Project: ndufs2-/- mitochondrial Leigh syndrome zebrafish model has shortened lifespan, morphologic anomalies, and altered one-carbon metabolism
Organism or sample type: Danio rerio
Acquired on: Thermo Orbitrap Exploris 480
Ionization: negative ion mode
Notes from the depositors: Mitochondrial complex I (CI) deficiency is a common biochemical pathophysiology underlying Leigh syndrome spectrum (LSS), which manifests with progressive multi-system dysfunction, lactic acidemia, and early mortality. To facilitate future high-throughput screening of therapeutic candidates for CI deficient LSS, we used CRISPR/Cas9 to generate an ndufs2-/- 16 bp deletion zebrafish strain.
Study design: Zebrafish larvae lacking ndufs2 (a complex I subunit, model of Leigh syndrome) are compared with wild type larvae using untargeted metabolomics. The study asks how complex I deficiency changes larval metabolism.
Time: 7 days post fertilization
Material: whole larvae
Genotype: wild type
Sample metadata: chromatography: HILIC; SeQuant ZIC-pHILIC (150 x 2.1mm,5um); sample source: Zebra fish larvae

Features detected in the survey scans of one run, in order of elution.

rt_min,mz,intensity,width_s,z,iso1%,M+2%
1.79,159.067,8.4e5,13,-,-,-
1.79,277.060,4.1e5,60,-,-,-
1.79,285.272,2.8e5,17,-,-,-
1.79,761.583,2.8e5,19,-,-,-
1.79,568.363,2.4e5,14,-,-,-
1.79,846.625,1.7e5,23,-,-,-
1.79,816.578,1.3e5,17,-,-,-
1.82,93.010,9.5e5,182,-,-,-
1.82,818.594,9.4e5,39,-,-,-
1.82,611.381,3.5e5,19,-,-,-
1.82,847.563,3.0e5,40,1,73,-
1.82,864.578,2.5e5,31,1,85,-
1.82,243.136,1.8e5,17,-,-,-
1.82,380.231,1.7e5,7,-,-,-
1.82,465.323,1.2e5,16,-,-,-
1.84,801.578,9.7e5,41,1,60,16
1.84,401.311,4.3e5,27,-,-,-
1.84,792.578,1.8e5,24,-,-,-
1.84,648.276,1.5e5,17,-,-,-
1.84,460.892,1.4e5,24,-,-,-
1.84,799.563,1.3e5,10,-,-,-
1.84,233.097,1.2e5,19,-,-,-
1.86,300.194,1.5e6,60,-,-,-
1.86,273.054,1.3e6,137,-,-,-
1.86,418.326,7.5e5,27,-,-,-
1.86,303.234,5.0e5,19,-,-,-
1.86,336.170,1.8e5,59,-,-,-
1.86,465.943,1.3e5,22,-,-,-
1.86,227.166,1.3e5,60,-,-,-
1.86,128.026,1.3e5,27,-,-,-
1.89,135.020,4.1e5,44,-,-,-
1.89,561.272,2.1e5,63,-,-,-
1.89,257.240,1.9e5,13,-,-,-
1.89,506.872,1.4e5,27,-,-,-
1.91,173.082,1.3e6,86,-,-,-
1.91,261.135,2.7e5,20,-,-,-
1.91,96.009,1.7e5,17,-,-,-
1.91,125.047,1.5e5,30,-,-,-
1.91,213.187,1.4e5,53,-,-,-
1.94,160.936,1.5e5,29,-,-,-
1.94,490.859,1.2e5,26,-,-,-
1.96,285.272,2.5e5,126,-,-,-
1.98,153.042,1.6e5,57,-,-,-
1.98,125.036,1.3e5,14,-,-,-
2.01,172.098,2.5e5,119,-,-,-
2.01,456.898,1.6e5,56,-,-,-
2.01,422.937,1.4e5,27,-,-,-
2.01,255.238,1.2e5,22,-,-,-
2.03,819.597,3.6e5,50,1,34,-
2.03,480.301,3.1e5,14,-,-,-
2.03,424.934,1.2e5,23,-,-,-
2.06,135.971,4.4e5,14,-,-,-
2.06,101.061,2.1e5,46,-,-,-
2.06,219.067,1.5e5,6,-,-,-
2.06,459.328,1.4e5,30,-,-,-
2.06,518.917,1.1e5,14,-,-,-
2.10,776.565,1.4e5,27,-,-,-
2.13,181.087,1.2e5,22,-,-,-
2.13,255.238,1.1e5,17,-,-,-
2.15,115.040,1.7e6,7,-,-,-
2.15,261.008,2.4e5,27,-,-,-
2.15,142.021,1.2e5,29,-,-,-
2.18,121.032,1.2e5,14,-,-,-
2.25,139.007,1.1e5,17,-,-,-
2.27,162.903,2.3e5,17,-,-,-
2.27,589.260,1.4e5,43,-,-,-
2.29,164.900,1.5e5,13,-,-,-
2.29,231.088,1.2e5,13,-,-,-
2.34,98.967,4.3e5,84,-,-,-
2.34,133.992,1.7e5,17,-,-,-
2.37,116.044,3.6e5,47,-,-,-
2.37,255.088,2.6e5,17,-,-,-
2.37,556.241,1.2e5,46,-,-,-
2.37,691.399,1.2e5,24,-,-,-
2.37,242.221,1.2e5,16,-,-,-
2.39,883.536,8.3e5,36,1,58,-
2.39,538.270,7.2e5,56,-,-,-
2.39,790.541,5.6e5,66,1,47,-
2.39,316.189,4.9e5,77,-,-,-
2.39,762.510,4.7e5,34,1,49,-
2.39,744.520,4.6e5,36,-,-,-
2.39,746.515,4.1e5,46,1,44,-
2.39,910.555,3.8e5,34,-,-,-
2.39,348.160,3.2e5,82,-,-,-
2.39,558.334,3.2e5,30,1,28,-
2.39,510.238,3.0e5,37,-,-,-
2.39,881.521,3.0e5,14,1,52,-
2.39,241.145,2.8e5,44,-,-,-
2.39,318.981,2.3e5,167,-,-,-
2.39,492.875,2.3e5,100,-,-,-
2.39,528.833,1.7e5,110,-,-,-
2.39,651.376,1.6e5,36,-,-,-
2.39,858.524,1.2e5,24,-,-,-
2.39,194.013,1.2e5,17,-,-,-
2.39,152.011,1.1e5,14,-,-,-
2.41,885.552,1.7e6,37,1,54,-
2.41,375.172,1.5e6,69,-,-,-
2.41,208.065,1.3e6,40,-,-,-
2.41,806.500,4.2e5,23,-,-,-
2.41,623.344,3.5e5,39,-,-,-
2.41,523.256,3.0e5,96,-,-,-
2.41,494.872,2.9e5,72,-,-,-
2.41,554.243,2.8e5,60,-,-,-
2.41,820.573,2.8e5,27,1,38,-
2.41,264.092,2.7e5,16,-,-,-
2.41,789.550,2.6e5,21,-,-,-
2.41,305.216,2.5e5,96,-,-,-
2.41,540.267,2.3e5,69,-,-,-
2.41,460.911,2.2e5,109,3,105,-
2.41,502.294,2.2e5,46,-,-,-
2.41,462.258,2.0e5,32,2,52,-
2.41,761.519,1.9e5,50,-,-,-
2.41,200.130,1.9e5,37,-,-,-
2.41,524.313,1.7e5,17,-,-,-
2.41,809.519,1.7e5,32,-,-,-
2.41,410.240,1.7e5,19,-,-,-
2.41,174.086,1.6e5,82,-,-,-
2.41,465.300,1.6e5,22,-,-,-
2.41,165.023,1.6e5,50,-,-,-
2.41,273.066,1.3e5,9,-,-,-
2.41,399.149,1.3e5,29,-,-,-
2.41,544.846,1.3e5,47,-,-,-
2.41,796.546,1.2e5,26,-,-,-
2.41,321.041,1.1e5,21,-,-,-
2.44,308.188,1.6e5,152,-,-,-
2.44,210.041,1.5e5,90,-,-,-
2.44,217.109,1.5e5,20,-,-,-
2.44,239.060,1.3e5,36,-,-,-
2.44,162.894,1.3e5,20,-,-,-
2.44,171.020,1.1e5,50,-,-,-
2.46,88.004,3.2e5,147,-,-,-
2.46,266.016,1.8e5,54,-,-,-
2.46,180.982,1.4e5,10,-,-,-
2.46,402.245,1.3e5,34,-,-,-
2.48,159.030,2.0e5,67,-,-,-
2.48,192.067,1.2e5,16,-,-,-
2.48,223.002,1.2e5,27,-,-,-
2.51,243.172,2.9e5,37,-,-,-
2.51,150.002,1.7e5,57,-,-,-
2.53,449.250,1.4e5,39,-,-,-
2.56,220.029,7.9e5,47,-,-,-
2.56,145.087,1.6e5,60,-,-,-
2.58,242.050,8.7e5,37,1,12,-
2.58,308.118,4.0e5,97,-,-,-
2.58,461.250,2.3e5,26,-,-,-
2.58,248.097,1.5e5,122,-,-,-
2.58,463.266,1.4e5,27,-,-,-
2.60,166.051,6.7e5,29,-,-,-
2.60,187.062,2.9e5,63,-,-,-
2.60,747.499,2.8e5,86,-,-,-
2.60,312.173,2.8e5,99,-,-,-
2.60,238.013,2.6e5,53,-,-,-
2.60,206.050,2.3e5,39,-,-,-
2.60,247.029,2.1e5,29,-,-,-
2.60,171.013,2.0e5,34,-,-,-
2.60,103.015,1.9e5,110,-,-,-
2.60,484.279,1.5e5,73,-,-,-
2.60,467.335,1.3e5,7,-,-,-
2.60,147.067,1.3e5,37,-,-,-
2.60,344.220,1.3e5,11,-,-,-
2.60,523.288,1.2e5,17,-,-,-
2.63,599.322,1.2e6,72,-,-,-
2.63,909.552,7.0e5,36,-,-,-
2.63,836.537,6.0e5,37,-,-,-
2.63,794.549,5.9e5,26,1,52,-
2.63,788.547,5.8e5,32,-,-,-
2.63,401.241,5.1e5,90,-,-,-
2.63,810.531,4.5e5,29,-,-,-
2.63,857.521,3.2e5,37,-,-,-
2.63,216.016,3.2e5,100,-,-,-
2.63,887.558,2.9e5,29,-,-,-
2.63,719.468,2.4e5,100,-,-,-
2.63,862.563,1.9e5,53,-,-,-
2.63,647.285,1.8e5,32,-,-,-
2.63,829.610,1.7e5,14,-,-,-
2.63,160.868,1.7e5,20,-,-,-
2.63,506.891,1.6e5,123,-,-,-
2.63,530.830,1.5e5,43,-,-,-
2.63,792.578,1.5e5,16,-,-,-
2.63,596.301,1.4e5,37,-,-,-
2.63,803.585,1.4e5,11,-,-,-
2.63,330.168,1.4e5,34,-,-,-
2.63,526.836,1.3e5,32,-,-,-
2.63,786.531,1.3e5,37,-,-,-
2.63,340.204,1.3e5,27,-,-,-
2.63,838.563,1.2e5,11,-,-,-
2.63,624.348,1.2e5,13,-,-,-
2.65,631.311,3.9e5,76,1,31,-
2.65,130.932,2.9e5,19,-,-,-
2.65,215.057,1.7e5,42,-,-,-
2.65,510.885,1.5e5,50,-,-,-
2.65,298.240,1.5e5,20,-,-,-
2.68,137.941,1.4e6,90,-,-,-
2.68,116.935,9.7e5,23,-,-,-
2.68,115.004,3.8e5,24,-,-,-
2.68,238.076,3.5e5,50,-,-,-
2.68,149.906,2.7e5,16,-,-,-
2.68,293.152,2.0e5,89,-,-,-
2.68,248.055,1.6e5,84,-,-,-
2.68,231.088,1.4e5,10,-,-,-
2.68,132.930,1.3e5,13,-,-,-
2.68,332.038,1.3e5,29,-,-,-
2.68,461.752,1.3e5,19,-,-,-
2.70,297.154,7.1e5,96,1,21,-
2.70,169.099,4.8e5,109,-,-,-
2.70,261.129,3.0e5,43,-,-,-
2.70,160.912,2.3e5,117,-,-,-
2.70,376.175,2.0e5,74,-,-,-
2.70,158.871,1.9e5,33,-,-,-
2.70,539.273,1.7e5,83,-,-,-
2.70,524.290,1.6e5,10,-,-,-
2.70,238.109,1.5e5,94,-,-,-
2.70,95.980,1.3e5,11,-,-,-
2.72,89.025,2.1e6,190,-,-,-
2.72,238.997,1.8e6,52,1,11,30
2.72,139.939,2.4e5,91,-,-,-
2.72,123.902,2.0e5,23,-,-,-
2.72,170.083,1.9e5,57,-,-,-
2.72,691.399,1.4e5,19,-,-,-
2.75,149.025,1.5e5,63,-,-,-
2.75,250.076,1.3e5,29,-,-,-
2.77,85.030,4.9e5,67,-,-,-
2.77,126.905,1.6e5,103,-,-,-
2.77,169.000,1.4e5,66,-,-,-
2.80,215.141,3.1e5,69,-,-,-
2.82,257.991,2.7e5,24,-,-,-
2.82,257.240,2.3e5,20,-,-,-
2.82,283.269,1.8e5,13,-,-,-
2.84,194.050,3.8e5,64,-,-,-
2.87,149.995,3.8e5,155,-,-,-
2.87,203.020,3.4e5,63,-,-,-
2.87,291.201,2.9e5,97,-,-,-
2.87,318.150,2.0e5,76,-,-,-
2.87,95.980,1.6e5,14,-,-,-
2.87,179.072,1.2e5,22,-,-,-
2.87,110.025,1.2e5,50,-,-,-
2.89,156.002,1.1e5,59,-,-,-
2.92,184.002,8.2e5,86,-,-,-
2.92,1151.709,1.6e5,9,-,-,-
2.92,185.046,1.6e5,102,-,-,-
2.92,463.265,1.3e5,10,-,-,-
2.92,651.376,1.2e5,11,-,-,-
2.94,201.077,2.3e5,89,-,-,-
2.94,252.074,1.8e5,97,-,-,-
2.94,165.056,1.6e5,87,-,-,-
2.94,175.098,1.4e5,90,-,-,-
2.96,166.055,1.1e6,107,-,-,-
2.96,182.989,2.8e5,145,-,-,-
2.96,470.263,2.2e5,53,-,-,-
2.96,796.546,1.5e5,27,-,-,-
2.96,319.232,1.1e5,31,-,-,-
2.99,96.970,1.3e6,81,-,-,-
2.99,311.072,5.5e5,92,-,-,-
2.99,236.097,5.1e5,97,-,-,-
2.99,246.058,4.7e5,101,-,-,-
2.99,113.025,4.3e5,162,-,-,-
2.99,217.031,3.6e5,43,-,-,-
2.99,136.943,3.6e5,86,-,-,-
2.99,130.958,2.7e5,93,-,-,-
2.99,496.869,2.3e5,47,-,-,-
2.99,502.293,1.9e5,24,-,-,-
2.99,189.114,1.8e5,66,-,-,-
2.99,542.849,1.7e5,100,-,-,-
2.99,170.997,1.7e5,106,-,-,-
2.99,603.279,1.6e5,67,-,-,-
2.99,524.290,1.5e5,14,-,-,-
2.99,145.015,1.4e5,54,-,-,-
2.99,278.071,1.4e5,54,-,-,-
2.99,315.182,1.3e5,21,-,-,-
2.99,187.048,1.2e5,91,-,-,-
2.99,214.145,1.1e5,17,-,-,-
3.01,326.189,6.3e5,94,-,-,-
3.01,339.201,5.7e5,99,-,-,-
3.01,253.087,5.3e5,103,-,-,-
3.01,600.325,3.0e5,103,-,-,-
3.01,294.180,2.5e5,132,-,-,-
3.01,524.314,1.8e5,26,-,-,-
3.01,213.016,1.8e5,104,-,-,-
3.01,456.898,1.3e5,21,-,-,-
3.03,155.002,2.1e6,107,-,-,-
3.03,131.072,6.8e5,80,-,-,-
3.03,111.020,6.0e5,36,-,-,-
3.03,547.296,3.5e5,67,1,47,-
3.03,144.067,1.3e5,53,-,-,-
3.03,230.160,1.2e5,7,-,-,-
3.06,91.030,1.8e5,97,-,-,-
3.06,227.130,1.5e5,50,-,-,-
3.06,454.286,1.4e5,40,-,-,-
3.06,136.949,1.4e5,89,-,-,-
3.06,117.929,1.4e5,69,-,-,-
3.06,249.079,1.2e5,11,-,-,-
3.08,231.975,4.0e5,17,-,-,-
3.11,175.062,5.6e5,21,-,-,-
3.11,524.288,1.9e5,113,-,-,-
3.11,149.001,1.8e5,53,-,-,-
3.13,198.054,1.1e6,41,-,-,-
3.13,116.929,9.1e5,94,-,-,-
3.13,241.076,2.4e5,39,-,-,-
3.13,215.033,1.8e5,100,-,-,-
3.15,266.152,5.0e5,94,-,-,-
3.15,181.055,3.6e5,43,-,-,-
3.15,224.060,2.5e5,61,-,-,-
3.15,257.240,2.4e5,53,-,-,-
3.15,174.955,1.8e5,83,-,-,-
3.20,163.081,1.6e5,43,-,-,-
3.23,126.936,6.5e5,24,-,-,-
3.23,135.013,5.5e5,30,-,-,-
3.23,96.960,2.1e5,24,-,-,-
3.23,127.040,2.0e5,41,-,-,-
3.23,178.074,1.9e5,63,-,-,-
3.23,298.240,1.5e5,27,-,-,-
3.23,113.061,1.4e5,31,-,-,-
3.23,145.087,1.2e5,9,-,-,-
3.23,110.940,1.2e5,40,-,-,-
3.25,128.933,4.2e5,23,-,-,-
3.25,200.051,3.6e5,41,-,-,-
3.25,205.084,3.1e5,39,-,-,-
3.25,856.513,1.9e5,7,-,-,-
3.25,213.077,1.7e5,96,-,-,-
3.27,263.045,4.4e5,56,-,-,-
3.27,887.590,2.4e5,39,-,-,-
3.27,176.984,1.8e5,82,-,-,-
3.27,169.051,1.4e5,99,-,-,-
3.30,162.078,2.1e6,41,-,-,-
3.30,270.102,8.4e5,127,-,-,-
3.30,161.082,5.4e5,59,-,-,-
3.30,309.172,4.6e5,130,-,-,-
3.30,184.938,1.9e5,74,-,-,-
3.30,82.946,1.5e5,20,-,-,-
3.30,530.830,1.4e5,64,-,-,-
3.30,219.028,1.3e5,34,-,-,-
3.30,340.204,1.2e5,54,-,-,-
3.30,364.189,1.2e5,41,-,-,-
3.30,222.063,1.1e5,13,-,-,-
3.32,168.003,7.4e5,83,-,-,-
3.32,154.948,5.3e5,94,-,-,-
3.32,227.068,3.1e5,54,-,-,-
3.32,165.966,2.7e5,56,-,-,-
3.32,206.083,1.6e5,36,-,-,-
3.34,205.959,3.6e5,80,-,-,-
3.34,106.987,2.8e5,89,-,-,-
3.34,99.007,2.5e5,54,-,-,-
3.34,266.071,2.4e5,59,-,-,-
3.34,211.993,1.7e5,67,-,-,-
3.34,183.977,1.3e5,47,-,-,-
3.34,201.005,1.2e5,24,-,-,-
3.37,149.993,1.0e6,74,-,-,-
3.37,277.185,3.3e5,97,-,-,-
3.37,199.062,2.8e5,90,-,-,-
3.37,173.958,2.7e5,79,-,-,-
3.37,196.065,2.7e5,119,-,-,-
3.37,582.259,2.2e5,74,-,-,-
3.37,138.988,1.8e5,90,-,-,-
3.37,278.090,1.7e5,69,-,-,-
3.37,181.010,1.6e5,69,-,-,-
3.37,299.260,1.2e5,20,-,-,-
3.39,173.046,5.0e5,58,-,-,-
3.39,99.957,1.8e5,100,-,-,-
3.44,189.985,4.7e5,64,-,-,-
3.44,261.135,2.8e5,18,-,-,-
3.44,158.912,2.5e5,139,-,-,-
3.44,138.020,2.3e5,129,-,-,-
3.44,389.187,1.7e5,73,-,-,-
3.44,110.899,1.5e5,87,-,-,-
3.46,165.020,6.0e5,111,-,-,-
3.46,129.008,5.1e5,92,-,-,-
3.46,269.042,2.8e5,11,-,-,-
3.46,293.180,2.2e5,77,-,-,-
3.46,232.980,2.1e5,87,-,-,-
3.46,254.962,1.8e5,90,-,-,-
3.46,221.083,1.4e5,150,-,-,-
3.46,95.014,1.2e5,20,-,-,-
3.49,524.290,1.7e5,13,-,-,-
3.49,459.328,1.4e5,14,-,-,-
3.49,254.008,1.2e5,26,-,-,-
3.51,311.170,1.4e6,96,-,-,-
3.51,227.093,4.0e5,11,-,-,-
3.51,155.035,1.9e5,50,-,-,-
3.51,367.179,1.3e5,34,-,-,-
3.51,713.257,1.2e5,23,-,-,-
3.51,217.109,1.2e5,27,-,-,-
3.51,510.885,1.2e5,60,-,-,-
3.56,143.035,6.2e5,16,-,-,-
3.56,458.914,2.3e5,34,-,-,-
3.56,267.144,1.9e5,29,-,-,-
3.56,795.553,1.8e5,26,-,-,-
3.56,474.927,1.3e5,43,-,-,-
3.56,651.376,1.3e5,26,-,-,-
3.56,526.836,1.2e5,29,-,-,-
3.58,192.998,6.9e5,71,-,-,-
3.58,167.072,2.4e5,37,-,-,-
3.58,112.016,2.0e5,90,-,-,-
3.58,215.020,1.7e5,39,-,-,-
3.58,195.034,1.4e5,56,-,-,-
3.58,200.130,1.3e5,16,-,-,-
3.58,209.948,1.3e5,17,-,-,-
3.60,235.997,2.1e5,120,-,-,-
3.60,239.141,1.5e5,162,-,-,-
3.60,103.040,1.4e5,103,-,-,-
3.60,604.241,1.2e5,89,-,-,-
